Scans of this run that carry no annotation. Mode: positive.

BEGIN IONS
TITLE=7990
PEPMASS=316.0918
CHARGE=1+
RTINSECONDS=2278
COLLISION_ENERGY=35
93.0484 136
118.0408 88
151.1764 134
169.1004 205
181.1131 59
194.8922 153
198.1254 57
208.0111 54
212.1093 44
213.0920 91
218.2762 135
241.8727 73
244.9819 49
249.8822 126
255.1368 118
256.1630 120
261.1172 999
272.1001 131
273.1776 327
274.2192 159
275.0006 328
279.1219 193
281.1889 122
283.3189 172
285.7606 123
288.2989 385
289.0489 46
299.2169 136
301.3308 107
302.0709 283
304.3569 59
306.7637 314
END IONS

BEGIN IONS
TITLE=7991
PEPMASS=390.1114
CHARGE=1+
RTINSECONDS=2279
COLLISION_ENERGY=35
149.1922 87
164.9951 110
170.9489 82
237.2098 71
244.1483 74
250.2969 161
265.9564 113
276.0501 100
283.9492 237
300.9901 167
303.3137 174
308.0834 999
317.1713 83
320.1051 67
322.1516 326
324.3558 78
334.1637 201
335.0915 68
341.1201 91
344.0278 162
345.9438 160
347.0562 130
350.6782 109
359.3231 67
361.3354 302
362.4480 284
363.0591 188
371.3900 293
372.1316 584
373.8498 211
374.9715 67
375.9624 120
378.8055 77
380.7811 235
383.0563 148
388.1302 74
END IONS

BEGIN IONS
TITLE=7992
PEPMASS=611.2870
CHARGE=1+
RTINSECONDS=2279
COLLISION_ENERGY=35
195.0955 130
196.1420 60
236.0736 71
237.1371 45
365.2149 55
366.2341 121
368.1859 49
369.2512 96
397.2728 404
398.2802 999
399.2879 129
436.2112 63
437.1556 115
448.1844 395
449.2047 923
450.2080 177
578.2476 343
579.2670 76
593.2272 50
END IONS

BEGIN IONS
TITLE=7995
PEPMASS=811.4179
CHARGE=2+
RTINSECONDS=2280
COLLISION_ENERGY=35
666.0445 117
680.0910 483
680.9824 92
722.6706 117
736.5701 999
737.4557 170
788.1414 183
793.7006 67
801.7762 51
1065.5148 62
1066.5101 45
1164.5322 175
1165.6230 91
1221.5549 61
END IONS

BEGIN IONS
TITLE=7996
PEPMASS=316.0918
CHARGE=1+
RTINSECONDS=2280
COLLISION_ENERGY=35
114.0014 70
118.8906 49
151.0191 78
159.1104 48
199.2446 84
213.1171 64
230.1382 48
250.2797 99
251.2481 81
255.0957 82
261.0910 392
272.9994 244
273.9971 41
275.0580 81
278.8802 181
284.1959 59
297.3450 108
298.3582 999
302.2867 87
308.1349 56
END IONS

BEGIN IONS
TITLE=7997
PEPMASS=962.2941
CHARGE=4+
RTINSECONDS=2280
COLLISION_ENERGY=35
360.1115 87
473.0714 109
572.1027 136
817.3916 117
834.4711 54
836.2160 89
846.4388 148
879.3403 386
917.0844 300
1003.9022 185
1037.4421 264
1085.9290 61
1091.3582 58
1091.9679 999
1096.2444 93
1097.2253 45
1118.5677 89
1119.1891 106
1124.8794 599
1162.4948 187
1209.3798 75
1268.8026 53
1308.2195 71
END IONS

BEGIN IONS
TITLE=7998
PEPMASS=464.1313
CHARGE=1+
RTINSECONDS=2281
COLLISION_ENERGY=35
159.1985 198
184.2175 174
195.0316 999
203.1460 69
209.2281 105
229.0675 110
233.1305 91
275.1456 137
291.2983 84
297.2119 144
299.3725 106
301.2662 90
324.8702 134
325.6616 97
333.3736 72
334.8422 107
353.2059 83
354.1589 120
371.1986 178
389.4277 177
390.1828 89
393.2742 138
396.3867 160
397.2248 71
417.1962 158
418.1040 218
419.4022 123
420.1983 84
422.7129 372
430.3186 85
432.1831 94
436.3927 187
445.2876 762
446.3130 763
454.8700 392
462.1351 70
END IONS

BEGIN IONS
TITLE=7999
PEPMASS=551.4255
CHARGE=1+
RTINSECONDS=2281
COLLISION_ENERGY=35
171.1682 127
175.1616 128
183.0358 147
199.2286 123
210.1659 151
213.2634 127
237.1215 118
259.2613 113
261.1425 108
267.1235 94
273.2471 87
283.2316 103
303.3691 113
309.2077 94
319.3617 156
321.3988 130
324.1610 474
331.3555 103
333.0684 91
337.1565 111
359.1407 103
389.4756 86
397.7830 132
404.8003 102
409.9226 105
411.4836 141
429.3953 284
438.0984 277
451.4058 141
459.4053 170
477.3852 170
482.3471 82
495.1242 278
505.3986 109
533.2686 999
540.9700 97
END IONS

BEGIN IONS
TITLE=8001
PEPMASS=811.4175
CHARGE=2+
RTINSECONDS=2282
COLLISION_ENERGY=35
666.0668 135
680.0573 489
681.0236 87
722.3545 69
723.0462 71
727.7282 50
736.5325 999
737.4654 250
788.0792 240
789.0512 43
793.1362 67
801.7112 83
1065.4688 83
1066.5490 42
1164.5481 193
1165.5823 109
1221.5171 59
1222.5842 50
END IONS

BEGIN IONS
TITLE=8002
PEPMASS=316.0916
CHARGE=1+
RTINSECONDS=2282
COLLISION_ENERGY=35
133.0543 51
147.1524 52
160.0958 41
175.0293 206
187.1447 86
203.2302 57
231.9785 43
236.8846 68
246.1508 181
249.2642 72
258.2590 115
261.0203 355
262.1918 49
270.1457 70
271.0519 120
273.1566 394
275.0999 43
278.9311 157
283.2169 174
285.9376 48
287.3110 49
288.0053 170
289.1819 53
296.2321 80
297.3248 999
306.1455 199
307.2098 130
308.1632 282
END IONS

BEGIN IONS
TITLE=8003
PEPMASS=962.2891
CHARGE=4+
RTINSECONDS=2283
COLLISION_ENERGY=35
360.0989 98
473.0517 126
572.1786 157
735.1602 44
817.4615 173
834.6286 76
836.0769 52
846.4329 160
879.4327 595
917.1100 386
1003.9255 229
1037.3640 150
1038.0486 61
1085.8350 113
1092.0065 999
1093.2239 58
1096.3173 121
1118.4834 89
1119.1702 87
1124.9849 686
1162.8066 132
1186.2670 52
1209.3899 131
1210.4203 46
1269.3279 45
1308.1544 51
END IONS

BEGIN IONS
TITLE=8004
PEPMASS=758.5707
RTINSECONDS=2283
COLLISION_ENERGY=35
367.8920 58
370.1204 53
394.9780 87
396.9897 51
411.1282 62
426.9443 76
428.0348 86
429.1191 133
442.0652 248
443.0485 218
444.0292 539
457.3642 44
481.8188 45
496.3190 72
497.4865 53
502.3995 278
503.1660 58
504.2863 53
516.0550 181
517.0158 673
518.0330 999
543.8834 55
549.1650 50
645.2413 46
646.2083 46
683.5191 49
702.3792 48
705.9543 53
711.7610 83
712.6596 108
739.3088 86
740.1417 574
END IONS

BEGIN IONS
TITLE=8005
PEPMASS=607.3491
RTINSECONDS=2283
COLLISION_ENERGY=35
267.2256 58
269.2516 47
339.2133 75
363.2380 73
377.2524 49
395.1903 999
396.2979 130
463.3964 85
529.2563 58
547.3198 100
553.3338 47
571.3467 112
589.2939 181
END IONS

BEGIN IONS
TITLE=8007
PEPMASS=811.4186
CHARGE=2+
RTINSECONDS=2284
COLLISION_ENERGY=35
308.1718 55
666.0649 229
667.0198 54
680.1238 812
681.0325 203
722.6464 217
723.6392 65
728.1800 56
736.3809 999
737.0520 895
737.8900 71
788.0837 327
789.0988 53
792.7585 58
793.6748 122
801.5156 45
802.1867 61
994.4704 66
1065.4441 110
1066.4911 62
1164.5736 245
1165.6085 179
1166.5824 51
1221.5796 119
1222.5771 74
END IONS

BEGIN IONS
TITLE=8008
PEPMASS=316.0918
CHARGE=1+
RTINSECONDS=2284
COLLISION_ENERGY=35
173.1949 60
219.9902 45
242.0416 86
251.3168 40
260.9628 437
270.0897 83
273.0737 260
275.0200 64
279.0968 142
280.2109 153
288.1642 123
290.8795 54
295.0835 104
297.3182 308
298.3682 999
300.8626 93
END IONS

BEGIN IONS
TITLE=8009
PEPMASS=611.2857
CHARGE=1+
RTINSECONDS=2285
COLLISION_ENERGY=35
195.1669 153
196.1979 67
236.1358 72
365.2474 62
366.2588 132
367.2296 40
368.2049 63
369.2726 90
397.2167 421
398.2120 972
399.2613 160
436.2901 84
437.2252 149
448.2188 467
449.2180 999
450.1914 216
578.1835 323
579.2960 94
593.3317 51
END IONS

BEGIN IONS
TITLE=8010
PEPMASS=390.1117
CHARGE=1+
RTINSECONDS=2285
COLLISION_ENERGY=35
149.0200 49
164.1290 157
165.0584 92
290.1069 44
307.9870 999
316.3137 45
318.0970 58
321.9390 154
331.0558 63
332.8689 65
333.8014 108
334.8381 53
336.0534 47
343.6521 57
344.6699 46
346.1375 118
348.8788 142
353.4254 63
357.2256 44
360.1249 43
361.1008 120
362.0873 114
372.3883 250
374.1703 142
375.9965 156
380.7390 62
381.4523 104
END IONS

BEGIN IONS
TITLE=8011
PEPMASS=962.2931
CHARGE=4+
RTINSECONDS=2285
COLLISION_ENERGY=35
360.1029 122
473.0744 107
572.1830 155
783.6151 40
817.4326 205
834.4590 108
836.0645 72
846.3842 203
879.3578 510
917.1251 372
1003.7788 187
1037.5411 183
1085.9053 102
1091.8743 999
1093.2539 47
1096.0835 119
1118.1744 76
1118.8778 191
1124.7927 646
1125.5223 64
1162.7361 187
1186.3562 69
1209.2444 160
1210.2773 57
1308.3969 113
1309.3241 42
1318.2715 50
1395.4584 56
END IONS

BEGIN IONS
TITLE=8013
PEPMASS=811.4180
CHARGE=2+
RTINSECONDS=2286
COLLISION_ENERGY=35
666.0750 130
680.0868 453
680.9709 94
722.3513 73
723.0025 96
727.6856 45
736.5667 999
737.5037 203
788.0668 174
788.9830 47
792.7476 40
793.5674 67
801.7304 60
1065.4749 74
1066.4668 47
1164.5225 153
1165.6226 95
1221.5554 59
1222.5527 48
END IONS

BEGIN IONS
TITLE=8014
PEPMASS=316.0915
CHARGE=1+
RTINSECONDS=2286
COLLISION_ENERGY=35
132.9068 74
250.2282 69
252.3105 78
261.0208 480
267.9954 50
273.1485 115
274.3017 61
279.2374 45
283.2364 47
288.1486 46
292.3376 111
297.1771 150
298.3543 999
END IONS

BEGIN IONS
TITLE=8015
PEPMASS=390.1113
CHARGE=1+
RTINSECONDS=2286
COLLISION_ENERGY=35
121.0285 88
164.0260 117
165.1031 232
239.0514 61
271.2065 54
273.0827 174
282.0377 58
284.1291 47
286.1015 72
289.9907 116
295.8497 77
307.9521 999
308.9013 228
322.2639 221
329.8568 212
332.8745 48
334.0813 102
342.8990 105
346.3452 141
347.1132 52
349.1245 215
354.1341 93
359.0546 53
360.8177 123
361.9453 421
365.0821 52
366.8943 97
369.2152 280
371.3046 383
372.3564 446
373.8792 56
375.0381 301
376.0569 171
377.8873 143
378.6708 51
384.8960 82
END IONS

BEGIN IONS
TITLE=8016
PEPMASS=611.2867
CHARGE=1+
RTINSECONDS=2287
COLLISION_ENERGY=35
195.0393 144
196.1053 42
236.1205 72
365.2700 70
366.2429 120
368.2045 49
369.2458 75
397.2122 414
398.2525 912
399.2114 185
436.1829 72
437.1836 133
448.1858 441
449.1846 999
450.2400 202
578.1932 306
579.2722 80
592.4488 41
593.3303 41
END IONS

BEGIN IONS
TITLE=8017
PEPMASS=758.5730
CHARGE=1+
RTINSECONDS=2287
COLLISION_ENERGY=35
281.2752 55
324.0363 85
395.9165 62
397.0203 89
413.0834 98
427.2374 89
428.3309 103
429.1210 186
437.7484 60
441.9485 276
442.9875 255
443.9493 371
478.5740 49
496.3829 125
502.5654 200
515.9337 493
516.9581 280
517.9681 999
520.3501 45
544.1967 45
549.8370 52
591.6135 48
592.2714 112
596.5048 46
612.1213 65
646.1169 167
650.3994 63
658.8641 72
678.8993 48
698.9211 58
716.0317 41
720.1324 48
731.1669 61
739.9748 689
END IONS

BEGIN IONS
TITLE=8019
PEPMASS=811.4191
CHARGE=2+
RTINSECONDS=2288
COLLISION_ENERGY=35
665.8109 92
666.5016 73
680.0989 467
681.0010 90
722.6454 129
736.5595 999
737.5121 195
788.1217 197
789.0762 58
793.2929 60
794.1164 55
802.0670 43
1065.5032 67
1066.5269 48
1164.5181 179
1165.5437 94
1221.6179 70
END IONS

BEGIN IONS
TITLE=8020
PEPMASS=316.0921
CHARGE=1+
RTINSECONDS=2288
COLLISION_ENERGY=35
135.0957 87
177.0640 51
212.0485 115
213.0096 51
217.1723 57
220.9191 119
222.9952 53
238.2810 44
241.9126 95
254.2102 53
261.0611 562
262.2812 118
269.8524 323
273.0826 177
275.1523 48
279.2281 168
286.0558 43
287.9390 280
295.6898 104
297.3571 620
298.3582 999
299.1340 53
301.0421 53
301.7232 107
306.9323 115
307.8074 55
END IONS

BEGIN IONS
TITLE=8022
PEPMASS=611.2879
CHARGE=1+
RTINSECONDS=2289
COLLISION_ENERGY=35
195.1176 110
196.0935 56
236.1560 50
365.2405 60
366.2633 101
368.2844 58
369.2949 87
397.2574 389
398.2249 931
399.3126 180
436.1987 46
437.2081 138
448.1813 424
449.2128 999
450.2487 211
578.2150 284
579.2999 101
END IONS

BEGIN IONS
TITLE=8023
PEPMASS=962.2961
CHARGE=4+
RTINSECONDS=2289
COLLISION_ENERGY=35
360.0635 94
473.0695 93
572.1583 145
745.9413 61
817.3115 137
834.1805 48
836.1286 84
846.3275 197
879.4000 471
917.0239 341
1003.7784 344
1037.4702 256
1085.7952 130
1091.8632 999
1092.9446 44
1095.5034 41
1096.2393 93
1097.3572 74
1118.3254 118
1119.1211 89
1124.8097 788
1125.7994 63
1162.5437 178
1185.9650 44
1209.3618 111
1210.2313 44
1268.9282 61
1308.2443 83
END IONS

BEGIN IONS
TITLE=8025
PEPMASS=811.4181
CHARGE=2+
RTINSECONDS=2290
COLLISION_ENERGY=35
666.0972 127
680.1013 465
680.9831 96
722.6117 121
723.4827 43
736.5991 999
737.5904 188
788.1579 179
793.2562 62
794.0392 42
801.6938 72
994.4700 43
1065.4949 83
1066.5066 44
1164.5669 171
1165.5422 104
1221.5171 76
1222.5388 41
END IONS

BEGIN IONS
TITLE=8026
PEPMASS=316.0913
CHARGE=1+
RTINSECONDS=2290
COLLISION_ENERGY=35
98.0960 74
133.1664 79
134.9919 52
150.0838 62
151.0063 69
173.1494 168
174.1263 68
180.0605 74
188.1659 60
199.1126 66
204.8726 61
222.7860 112
231.1022 131
238.2536 383
241.9888 156
242.8311 105
251.2457 45
252.1827 172
255.1714 125
259.1877 99
260.9066 999
269.0686 98
271.2518 46
271.8654 146
273.1209 505
275.1068 279
279.0861 295
282.2699 48
287.3545 86
288.2291 296
292.7377 346
295.7676 130
301.0682 123
302.1656 68
306.2620 155
314.3245 114
END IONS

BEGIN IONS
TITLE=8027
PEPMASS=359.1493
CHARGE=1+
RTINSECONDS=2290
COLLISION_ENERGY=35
265.0908 110
269.2406 68
271.0750 79
312.9710 50
313.9993 76
339.0529 520
340.2895 208
341.2061 135
343.0438 999
349.6927 156
END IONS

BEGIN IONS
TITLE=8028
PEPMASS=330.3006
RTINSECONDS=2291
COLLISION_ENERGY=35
294.3460 319
312.2318 999
END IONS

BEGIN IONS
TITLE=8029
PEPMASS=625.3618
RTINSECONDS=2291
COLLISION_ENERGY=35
195.2213 48
381.2584 130
395.2817 182
413.1903 632
414.2238 76
415.2979 97
448.3372 42
450.2610 40
593.2739 119
607.2827 999
608.2589 210
END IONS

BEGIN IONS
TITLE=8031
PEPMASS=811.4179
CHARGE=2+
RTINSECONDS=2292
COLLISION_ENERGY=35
308.2619 48
666.0514 165
666.9786 50
680.0975 773
681.0554 194
722.6646 237
723.6364 46
728.0345 78
736.3555 999
737.0509 913
737.9958 84
788.1602 270
789.0888 64
792.7726 47
793.6396 128
801.7584 82
994.4558 65
1065.4919 76
1066.5852 77
1164.5668 222
1165.4950 171
1166.5420 60
1221.7185 99
1222.6428 68
END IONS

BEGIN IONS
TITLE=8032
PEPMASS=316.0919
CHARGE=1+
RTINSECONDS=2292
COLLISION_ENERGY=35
104.8682 60
145.0513 70
157.0986 50
183.1454 133
187.0163 50
189.0609 90
189.9633 66
194.2336 57
215.2556 100
227.9754 120
229.2312 60
236.1783 78
242.2415 424
247.2194 78
259.0755 112
261.0389 999
265.2210 56
267.1906 123
269.3147 120
272.2737 109
273.0339 921
274.0620 125
274.9031 162
275.9687 123
279.0901 115
283.1649 106
284.0631 59
286.3307 114
287.9674 442
289.0926 159
292.2953 212
292.9238 92
295.0862 137
296.1854 101
307.3754 121
309.1143 52
END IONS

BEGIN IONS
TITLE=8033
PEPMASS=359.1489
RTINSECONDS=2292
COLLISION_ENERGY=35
164.9677 45
269.0534 41
339.1288 421
340.3660 232
341.2805 184
343.0185 999
349.6519 67
END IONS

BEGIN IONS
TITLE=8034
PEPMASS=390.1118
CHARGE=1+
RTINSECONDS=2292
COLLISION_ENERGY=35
132.0124 64
149.1819 84
165.0166 354
228.1131 63
236.2514 77
239.9247 76
251.2986 192
277.2901 53
278.3247 59
291.0198 52
299.2361 61
300.0417 65
308.1053 999
319.8367 70
322.0696 245
330.3961 91
334.0323 129
348.4029 159
349.1144 134
352.0325 124
353.0827 89
354.2113 349
358.4129 155
362.8507 87
365.0383 58
367.0560 58
371.3810 304
372.2733 765
373.8847 86
374.9018 317
375.9882 106
378.1292 106
380.6539 339
381.3609 57
382.1420 213
388.0617 65
END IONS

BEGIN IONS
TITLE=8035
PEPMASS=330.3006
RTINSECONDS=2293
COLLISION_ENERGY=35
289.0226 42
294.3618 249
312.2046 999
END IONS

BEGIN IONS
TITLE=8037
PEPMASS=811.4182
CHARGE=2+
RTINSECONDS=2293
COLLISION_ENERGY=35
665.7465 68
666.5306 89
680.0867 529
681.0002 100
722.3339 90
723.1407 91
727.7573 48
736.5692 999
737.5143 215
788.0993 192
789.0176 56
792.8021 50
793.6171 88
801.6519 80
1065.4821 74
1066.4910 42
1164.5228 166
1165.4982 124
1221.5801 70
1222.5828 57
END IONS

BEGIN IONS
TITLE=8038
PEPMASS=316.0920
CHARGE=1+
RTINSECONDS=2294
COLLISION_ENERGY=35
152.0133 43
160.0346 59
185.9767 94
198.0290 53
202.0911 67
207.7707 41
212.1510 154
222.2701 42
238.1917 181
242.2092 316
250.2786 102
261.0671 475
271.1486 55
273.1458 408
273.9955 81
274.9612 104
279.2667 62
287.2997 139
288.2501 135
289.9118 59
292.8666 46
297.2051 443
298.3669 999
300.0084 149
301.9810 116
306.7040 255
307.7939 406
END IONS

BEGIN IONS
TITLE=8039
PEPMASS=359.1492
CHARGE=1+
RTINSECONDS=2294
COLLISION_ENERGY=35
265.0190 69
270.9690 92
313.0714 68
314.2732 42
327.1864 47
339.1558 576
340.3391 355
341.3228 193
343.0284 999
350.2456 56
356.8866 41
END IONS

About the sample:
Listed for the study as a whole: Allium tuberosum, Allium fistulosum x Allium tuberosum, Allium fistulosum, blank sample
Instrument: LTQ-FT (Thermo Fisher Scientific)
Sample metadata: cultivar: Nakamidori; organism: Allium fistulosum x Allium tuberosum; tissue: leaf
Project: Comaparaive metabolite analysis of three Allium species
